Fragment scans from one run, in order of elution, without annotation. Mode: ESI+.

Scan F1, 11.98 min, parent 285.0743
	91.049/3
	98.993/5
	104.040/6
	116.056/10
	119.063/2
	125.010/4
	127.013/4
	149.997/2
	165.063/4
	180.133/1
	205.072/2
	206.035/2
	241.056/2
	255.037/4
	257.127/4
	269.044/5
	285.077/100

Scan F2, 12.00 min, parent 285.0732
	91.054/4
	105.071/2
	117.056/4
	118.066/3
	119.073/6
	125.023/4
	131.059/2
	139.021/3
	144.079/3
	154.035/3
	156.029/4
	165.096/3
	257.070/3
	259.074/3
	260.776/1
	260.912/1
	285.074/100

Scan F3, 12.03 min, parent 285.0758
	61.061/2
	91.050/5
	105.013/2
	116.062/4
	118.092/1
	126.077/1
	141.929/1
	142.164/1
	143.078/1
	154.041/3
	156.043/3
	255.031/3
	255.214/1
	285.074/100

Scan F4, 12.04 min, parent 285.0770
	62.015/2
	98.989/3
	101.020/3
	116.958/2
	117.054/8
	118.056/8
	137.954/3
	147.988/4
	150.006/3
	193.074/3
	257.078/6
	258.128/2
	271.047/1
	285.076/100

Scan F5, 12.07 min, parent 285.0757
	100.989/2
	103.082/3
	111.098/3
	114.005/3
	125.016/4
	125.989/1
	128.058/4
	129.065/3
	135.042/4
	143.047/2
	184.162/2
	202.227/1
	257.077/4
	258.066/3
	285.078/100

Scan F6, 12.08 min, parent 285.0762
	118.064/2
	119.061/3
	125.005/3
	127.029/4
	148.975/4
	154.032/1
	193.102/3
	193.899/1
	241.044/3
	257.125/4
	267.249/1
	285.077/100

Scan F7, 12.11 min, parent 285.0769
	92.059/2
	106.054/4
	110.070/3
	116.042/3
	116.967/1
	117.072/4
	121.099/4
	125.006/4
	127.006/3
	149.919/2
	238.872/1
	244.891/1
	257.105/3
	285.078/100

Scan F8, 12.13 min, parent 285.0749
	116.954/1
	119.076/6
	163.012/4
	165.071/4
	257.098/2
	283.180/3
	285.079/100

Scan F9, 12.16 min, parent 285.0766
	105.037/4
	114.027/3
	115.986/3
	117.052/7
	118.061/10
	119.068/4
	124.001/4
	143.086/2
	251.067/3
	255.070/3
	257.082/3
	285.073/100

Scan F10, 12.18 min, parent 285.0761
	91.049/10
	99.031/2
	103.043/2
	104.075/6
	117.053/4
	118.059/11
	119.064/3
	150.008/3
	154.034/4
	155.946/1
	162.999/4
	235.244/2
	258.074/8
	269.051/4
	285.074/100

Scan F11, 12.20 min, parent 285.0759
	99.010/2
	100.067/7
	105.027/5
	110.054/3
	113.012/4
	118.892/2
	120.079/4
	125.011/4
	144.020/5
	149.998/1
	180.068/6
	206.085/1
	222.089/6
	240.068/3
	255.048/3
	257.072/8
	268.085/1
	285.076/100

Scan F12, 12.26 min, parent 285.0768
	61.924/2
	90.037/4
	91.008/2
	104.042/5
	118.069/4
	193.078/4
	245.871/2
	257.085/4
	257.264/1
	285.077/100

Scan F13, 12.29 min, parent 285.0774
	75.070/3
	91.040/1
	105.023/3
	115.957/4
	116.064/3
	116.962/2
	117.063/5
	126.043/3
	127.006/2
	140.006/3
	144.062/3
	154.043/2
	154.873/1
	179.040/2
	255.085/2
	257.081/3
	258.000/1
	285.077/100

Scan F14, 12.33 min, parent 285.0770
	104.040/6
	105.063/2
	109.094/5
	116.044/5
	145.072/6
	156.036/4
	256.888/1
	257.077/4
	269.782/1
	285.078/100

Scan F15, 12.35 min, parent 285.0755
	78.931/3
	97.983/3
	104.041/3
	116.043/4
	117.008/1
	118.055/4
	119.064/3
	144.063/7
	150.975/3
	192.065/3
	262.103/1
	265.024/4
	285.078/100

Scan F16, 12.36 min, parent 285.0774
	89.031/5
	91.049/4
	98.994/5
	105.069/4
	118.055/2
	119.881/1
	125.031/4
	143.054/3
	144.104/5
	148.070/6
	257.047/1
	267.237/1
	285.074/100

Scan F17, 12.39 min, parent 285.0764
	81.096/3
	104.047/4
	115.124/2
	117.049/11
	118.058/6
	119.067/2
	145.073/4
	154.033/6
	195.989/2
	214.046/4
	254.056/4
	257.092/6
	259.081/4
	285.074/100

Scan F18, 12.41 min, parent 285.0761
	104.049/4
	133.958/3
	134.046/4
	143.914/4
	144.062/3
	241.051/3
	257.100/2
	259.194/3
	285.074/100

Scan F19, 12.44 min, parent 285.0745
	107.870/1
	118.064/3
	119.066/5
	125.013/4
	165.063/3
	228.907/3
	257.088/4
	264.168/4
	285.075/100

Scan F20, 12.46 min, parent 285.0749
	104.045/5
	114.033/1
	117.067/3
	118.057/4
	127.024/3
	151.878/1
	153.990/1
	155.039/3
	190.174/2
	221.107/4
	229.255/1
	238.022/2
	243.049/4
	257.071/4
	259.049/1
	285.077/100

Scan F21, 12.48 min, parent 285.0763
	70.927/1
	91.048/3
	105.035/3
	117.056/6
	117.992/2
	118.061/5
	125.008/3
	133.968/3
	143.059/4
	154.041/3
	194.090/3
	255.778/1
	255.864/1
	257.073/4
	258.082/3
	258.296/1
	276.918/2
	285.077/100

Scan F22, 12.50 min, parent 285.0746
	105.028/4
	117.053/4
	118.063/4
	119.078/6
	124.093/1
	126.987/1
	143.052/2
	148.062/4
	232.790/5
	256.826/1
	257.067/4
	259.986/1
	269.799/2
	285.076/100

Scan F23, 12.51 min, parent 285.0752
	91.055/4
	98.049/3
	117.052/1
	118.062/10
	119.070/6
	152.021/4
	156.024/2
	257.074/8
	285.076/100

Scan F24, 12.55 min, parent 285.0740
	104.046/49
	113.038/68
	117.062/58
	118.066/54
	127.005/100
	135.069/72
	138.016/49
	143.061/55
	199.125/61
	257.919/14
	258.063/34

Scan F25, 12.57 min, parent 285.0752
	104.042/3
	105.055/7
	117.051/8
	118.064/4
	119.071/5
	127.003/4
	128.027/4
	144.049/3
	165.064/3
	193.072/2
	248.140/3
	257.085/5
	285.075/100

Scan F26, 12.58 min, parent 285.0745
	84.116/5
	91.963/6
	102.081/4
	118.064/8
	119.064/4
	119.932/3
	120.071/4
	125.021/4
	154.037/4
	225.093/2
	256.876/2
	257.072/9
	257.842/1
	259.092/3
	267.065/1
	269.045/4
	285.078/100

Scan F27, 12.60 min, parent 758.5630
	124.992/13
	145.082/5
	342.987/5
	357.278/6
	370.980/6
	384.280/5
	395.094/6
	414.279/4
	440.213/5
	449.840/6
	502.167/5
	553.867/5
	575.993/4
	645.938/5
	658.733/5
	693.815/5
	711.751/4
	758.561/100

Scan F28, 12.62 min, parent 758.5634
	96.100/5
	110.066/5
	124.996/5
	129.100/5
	317.129/5
	338.887/5
	345.984/5
	354.863/5
	370.957/5
	387.907/5
	414.858/5
	458.090/5
	488.113/5
	489.201/5
	547.303/5
	560.027/4
	608.134/5
	758.572/100

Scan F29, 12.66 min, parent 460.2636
	105.061/40
	107.081/25
	119.080/100
	249.884/21
	281.139/16
	282.129/14
	292.075/20
	295.105/19
	309.866/15
	315.259/17
	345.856/17
	346.004/21
	347.888/17
	367.853/15
	400.140/21
	415.198/88
	416.204/29
	458.358/42

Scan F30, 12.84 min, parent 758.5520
	99.984/4
	104.103/4
	124.997/4
	184.071/13
	285.070/4
	491.254/4
	509.921/4
	559.845/7
	607.847/5
	607.982/5
	623.009/7
	657.839/4
	661.605/4
	668.031/4
	671.086/5
	673.939/4
	739.765/5
	758.563/100

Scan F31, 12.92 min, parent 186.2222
	83.468/10
	130.153/100
	130.446/13
	132.971/29
	173.139/27

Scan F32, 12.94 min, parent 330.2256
	95.076/41
	102.058/12
	104.058/46
	125.027/44
	130.045/100
	251.847/32
	261.188/29
	270.799/12
	271.018/31
	291.108/28
	294.801/14
	324.915/33

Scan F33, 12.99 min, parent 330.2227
	95.081/47
	99.123/15
	102.059/100
	103.988/7
	109.095/14
	115.912/10
	130.048/55
	269.906/25
	277.199/33
	296.237/25
	300.046/33
	301.974/5
	307.052/11

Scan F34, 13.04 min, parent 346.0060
	95.082/84
	98.078/73
	100.066/82
	103.941/34
	112.100/98
	130.972/52
	267.180/55
	282.973/24
	284.293/40
	285.137/63
	288.943/21
	290.871/79
	301.681/36
	302.018/52
	304.043/44
	312.118/100
	327.182/65
	329.005/37

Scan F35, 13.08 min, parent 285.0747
	90.030/3
	92.052/3
	103.048/5
	104.044/7
	112.069/4
	117.061/3
	118.084/1
	119.074/7
	123.013/4
	180.074/4
	206.074/3
	228.289/1
	257.086/8
	258.095/2
	259.081/3
	269.131/2
	269.257/2
	285.076/100

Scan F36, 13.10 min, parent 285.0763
	98.998/3
	105.027/7
	114.006/4
	115.010/3
	117.065/3
	127.009/7
	165.101/5
	182.032/4
	192.901/2
	255.059/2
	257.131/5
	258.072/3
	262.997/2
	285.075/100

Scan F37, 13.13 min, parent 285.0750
	91.047/70
	104.052/58
	117.078/43
	119.067/69
	198.942/18
	201.055/12
	229.033/41
	230.016/8
	250.099/50
	257.076/100
	258.085/45
	258.991/34
	259.183/16
	259.708/12

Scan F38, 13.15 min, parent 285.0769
	91.050/9
	91.111/1
	104.055/4
	105.027/5
	118.059/3
	118.983/3
	119.068/3
	125.014/5
	139.005/3
	166.073/2
	206.095/2
	221.125/3
	257.086/5
	257.182/1
	285.076/100

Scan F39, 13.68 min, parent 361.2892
	57.088/14
	78.108/5
	99.981/29
	100.071/6
	109.113/35
	112.105/25
	136.979/27
	298.021/25
	301.341/7
	302.012/100
	304.005/22
	308.045/8
	314.935/23
	342.015/30
	346.001/39

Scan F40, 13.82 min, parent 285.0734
	104.047/5
	117.048/5
	118.059/5
	119.071/4
	127.010/4
	136.044/3
	138.014/3
	163.043/3
	193.077/8
	238.055/3
	257.062/6
	259.092/4
	278.985/4
	285.076/100

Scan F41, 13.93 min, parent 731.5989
	124.987/16
	309.912/13
	360.114/13
	368.945/16
	371.992/14
	393.044/14
	400.966/15
	469.896/14
	581.943/15
	593.345/18
	596.193/17
	620.832/13
	634.210/19
	704.075/14
	713.787/16
	729.428/13
	729.567/18
	731.595/100

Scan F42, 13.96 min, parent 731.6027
	125.057/77
	309.880/81
	391.030/71
	423.798/100
	425.223/67
	432.847/67
	446.747/77
	451.236/69
	451.949/77
	476.278/81
	490.828/83
	531.990/81
	561.950/90
	588.938/83
	619.882/81
	650.903/75
	658.109/71
	729.554/77

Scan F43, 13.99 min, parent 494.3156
	104.103/56
	105.107/6
	118.963/7
	259.130/7
	281.241/9
	294.114/8
	321.923/5
	366.130/5
	377.204/7
	382.968/4
	404.101/4
	420.024/3
	423.406/4
	436.985/4
	441.793/8
	474.165/4
	476.317/21
	494.314/100

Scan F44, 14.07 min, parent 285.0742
	92.903/42
	104.044/45
	117.075/41
	118.062/77
	119.071/53
	125.007/27
	127.020/35
	130.023/12
	144.070/65
	147.072/44
	167.085/42
	191.058/42
	193.081/42
	224.847/19
	253.752/14
	255.057/35
	257.086/100

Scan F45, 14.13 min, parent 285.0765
	91.045/2
	105.089/3
	117.054/4
	118.061/6
	125.008/2
	126.053/1
	143.053/2
	156.040/4
	207.109/1
	257.076/4
	280.896/3
	285.073/100

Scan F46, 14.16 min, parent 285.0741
	47.059/2
	90.038/4
	98.992/4
	105.031/5
	116.051/5
	117.061/4
	127.006/4
	141.018/1
	154.064/5
	171.917/4
	184.027/1
	241.076/1
	257.085/4
	285.076/100

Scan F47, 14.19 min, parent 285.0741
	98.988/4
	99.124/2
	102.037/3
	116.039/3
	117.058/4
	130.057/5
	139.814/1
	172.068/4
	193.094/3
	255.933/2
	256.211/1
	257.083/8
	259.069/4
	285.078/100

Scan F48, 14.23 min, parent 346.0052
	97.069/35
	111.090/35
	141.016/21
	265.987/20
	269.864/11
	285.115/14
	287.008/30
	302.025/100
	311.840/8
	327.247/10
	328.190/25

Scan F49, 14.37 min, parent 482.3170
	104.104/31
	105.112/10
	124.994/22
	293.894/11
	322.839/9
	323.853/11
	335.955/10
	337.264/11
	357.819/9
	357.944/11
	368.095/8
	385.041/8
	395.101/6
	425.103/7
	464.287/12
	466.324/16
	475.028/7
	482.317/100

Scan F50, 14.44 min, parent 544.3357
	98.978/36
	104.104/25
	124.992/43
	195.918/19
	288.898/21
	333.169/18
	338.019/20
	372.865/20
	383.897/19
	389.084/18
	409.867/21
	412.284/33
	414.292/100
	415.297/39
	415.952/24
	484.230/18
	487.201/22
	542.311/27

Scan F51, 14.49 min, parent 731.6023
	184.083/21
	328.885/9
	333.116/11
	363.008/9
	364.926/11
	380.032/10
	413.213/13
	438.069/12
	497.156/10
	540.205/12
	546.812/10
	572.949/9
	575.915/9
	598.492/11
	601.250/10
	614.798/10
	729.588/18
	731.598/100

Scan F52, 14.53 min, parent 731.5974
	104.100/49
	184.074/100
	339.786/43
	345.134/42
	363.119/47
	383.152/53
	386.853/42
	431.025/42
	523.870/45
	558.786/48
	569.951/40
	584.889/47
	605.971/43
	656.997/40
	663.932/40
	713.612/41
	724.361/50
	728.694/49

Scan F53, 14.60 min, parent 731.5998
	98.993/9
	126.003/8
	184.112/11
	337.023/13
	401.132/8
	407.079/9
	560.846/11
	596.825/10
	597.459/10
	621.839/8
	622.047/15
	630.414/9
	632.879/8
	649.511/9
	680.965/11
	707.104/10
	729.595/10
	731.603/100

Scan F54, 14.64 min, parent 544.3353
	91.052/2
	98.979/9
	104.103/31
	105.106/4
	109.093/2
	124.996/2
	184.075/3
	335.309/3
	371.939/3
	412.266/2
	414.285/3
	483.247/28
	484.244/9
	485.247/6
	526.321/11
	542.315/32
	542.590/3
	544.332/100

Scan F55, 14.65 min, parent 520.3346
	86.086/1
	98.981/2
	104.103/28
	105.113/1
	124.997/11
	337.268/1
	338.264/1
	502.326/11
	503.327/3
	504.352/1
	520.334/100

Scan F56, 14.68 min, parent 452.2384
	104.103/57
	124.994/33
	298.901/14
	311.093/13
	312.938/6
	313.266/100
	314.276/10
	315.212/11
	318.008/11
	323.904/16
	338.785/8
	373.164/11
	412.117/9
	416.202/7
	416.309/11
	437.353/9
	449.931/7
	452.233/74

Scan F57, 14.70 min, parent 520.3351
	95.080/1
	98.981/3
	104.103/34
	105.102/2
	109.099/1
	124.997/10
	337.271/1
	502.320/15
	503.328/3
	504.323/1
	520.335/100

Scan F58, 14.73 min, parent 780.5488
	154.958/11
	211.791/13
	287.227/11
	464.804/10
	471.097/11
	481.258/13
	483.234/14
	569.964/16
	570.232/13
	575.485/14
	636.045/14
	642.244/10
	646.592/12
	671.254/11
	722.605/17
	722.925/18
	738.969/12
	780.539/100

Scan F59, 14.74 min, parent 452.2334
	61.912/75
	86.090/71
	102.037/71
	163.968/68
	292.126/86
	299.879/66
	313.278/63
	339.957/53
	342.004/83
	347.317/56
	382.229/100
	391.173/58
	393.084/63
	398.824/51
	412.872/59
	413.276/56
	433.351/58
	435.167/54

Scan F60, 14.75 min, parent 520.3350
	95.076/1
	98.979/1
	104.102/29
	125.000/11
	184.067/3
	322.076/1
	337.274/1
	363.899/1
	387.979/1
	404.952/1
	459.850/1
	486.434/1
	497.858/1
	502.322/10
	503.328/2
	503.510/1
	504.332/1
	520.333/100

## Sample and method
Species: Homo sapiens
MS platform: micrOTOF-Q II
Clinical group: COVID-19 (SARS-CoV-2), hospitalized
Material: blood
Extract: acetonitrile-methanol (1:1)
Method: reverse phase C18, ESI positive, micrOTOF-Q II
Project: Randomized clinical trial for the treatment of moderate to severe cases of the disease caused by the new coronavirus-2019 with chloroquine and placebo versus chloroquine and colchicine
